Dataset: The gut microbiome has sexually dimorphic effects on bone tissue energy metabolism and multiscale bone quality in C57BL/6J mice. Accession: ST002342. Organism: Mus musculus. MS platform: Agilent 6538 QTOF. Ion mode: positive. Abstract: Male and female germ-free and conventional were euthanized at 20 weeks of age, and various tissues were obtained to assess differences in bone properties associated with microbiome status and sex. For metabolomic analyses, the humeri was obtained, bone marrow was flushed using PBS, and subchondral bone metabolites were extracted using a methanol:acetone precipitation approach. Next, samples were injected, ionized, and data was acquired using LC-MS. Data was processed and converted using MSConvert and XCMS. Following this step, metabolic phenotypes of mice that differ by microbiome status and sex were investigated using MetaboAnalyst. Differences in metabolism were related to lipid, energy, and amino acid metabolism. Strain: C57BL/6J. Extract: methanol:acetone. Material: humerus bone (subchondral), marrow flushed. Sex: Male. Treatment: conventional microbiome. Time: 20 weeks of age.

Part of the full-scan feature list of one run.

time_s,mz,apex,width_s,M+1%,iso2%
247,420.012,4.3e4,12,-,-
247,811.027,3.8e4,8,-,-
247,833.002,2.4e4,10,-,-
247,560.991,2.1e4,10,-,-
247,854.987,1.6e4,22,-,-
247,797.043,1.4e4,7,-,-
248,657.354,8.5e4,11,36,8
248,310.971,1.5e4,23,-,-
250,673.330,2.1e5,11,30,14
250,657.363,9.0e4,11,34,8
254,640.354,1.7e4,11,78,-
254,648.343,1.4e4,10,64,-
256,332.953,7.1e4,30,-,-
256,348.923,4.9e4,31,-,-
256,495.920,4.2e4,22,-,-
256,187.955,1.7e4,35,-,-
256,364.901,1.5e4,33,-,-
256,511.893,1.4e4,20,-,-
256,334.949,1.3e4,27,-,-
258,185.958,1.3e5,34,-,-
258,457.967,2.5e4,25,-,-
259,479.942,5.6e4,23,12,24
259,120.101,3.0e4,25,-,-
259,604.959,1.5e4,25,-,-
261,316.980,4.9e4,26,-,-
261,626.942,3.3e4,19,17,28
261,642.918,2.9e4,19,-,-
261,441.988,2.3e4,25,-,-
261,789.911,2.2e4,18,-,-
261,773.934,2.1e4,19,-,-
261,936.902,1.4e4,18,-,-
262,169.983,1.8e5,33,4,-
262,479.950,5.8e4,23,11,-
262,463.970,3.3e4,20,-,-
262,610.971,1.5e4,19,-,-
262,658.888,1.4e4,19,-,-
265,717.353,1.3e5,10,34,16
265,701.385,5.5e4,10,32,-
265,362.685,1.4e4,8,-,-
266,362.189,3.8e4,11,-,-
266,662.366,1.8e4,12,66,-
269,201.928,8.0e4,41,-,-
269,203.929,1.5e4,38,-,-
271,105.951,3.6e4,56,-,-
273,103.952,7.0e4,59,-,-
277,167.152,3.0e4,37,-,-
277,692.369,1.4e4,11,55,-
278,392.186,3.6e4,10,38,-
280,761.388,7.8e4,10,37,18
280,384.196,3.3e4,10,30,-
280,745.408,2.7e4,10,35,-
280,400.174,2.0e4,10,40,-
281,192.010,5.3e4,14,-,-
281,136.045,2.3e4,12,-,-
281,176.062,2.0e4,12,-,-
281,192.034,2.0e4,8,-,-
281,188.065,1.9e4,8,-,-
281,208.007,1.7e4,10,-,-
282,132.075,2.5e5,11,5,-
282,132.099,6.5e4,7,-,-
282,176.035,3.2e4,12,-,-
282,207.982,2.8e4,15,-,-
282,218.170,1.7e4,8,-,-
282,294.221,1.5e4,10,-,-
282,154.056,1.5e4,11,-,-
284,120.078,2.7e5,10,10,-
284,103.053,5.2e4,10,14,-
284,229.149,1.9e4,11,-,-
284,166.083,1.9e4,8,-,-
284,107.045,1.3e4,10,-,-
284,288.174,1.3e4,10,-,-
285,136.074,4.9e4,7,-,-
285,123.042,2.8e4,7,-,-
285,332.198,2.4e4,11,-,-
285,165.050,2.1e4,8,-,-
285,192.116,1.9e4,8,-,-
285,242.012,1.5e4,8,-,-
285,266.193,1.5e4,10,-,-
285,119.048,1.3e4,8,-,-
286,348.169,1.7e4,15,21,-
286,310.218,1.6e4,10,-,-
288,102.127,2.9e5,27,8,-
288,176.159,1.3e5,10,11,-
288,136.110,4.5e4,54,-,-
288,792.543,2.7e4,8,55,-
288,814.527,1.7e4,8,51,-
288,830.495,1.4e4,12,-,-
289,392.199,2.9e4,7,22,-
289,348.176,1.7e4,14,20,-
289,764.510,1.3e4,8,51,-
291,348.007,1.7e4,8,-,-
292,489.113,3.4e4,8,23,-
292,473.140,3.0e4,8,-,-
292,511.098,3.0e4,10,27,12
292,495.123,1.5e4,8,-,-
292,451.160,1.3e4,8,-,-
293,805.411,5.0e4,10,36,18
293,414.202,2.9e4,11,25,-
293,527.072,2.5e4,5,24,23
293,414.698,1.4e4,10,54,-
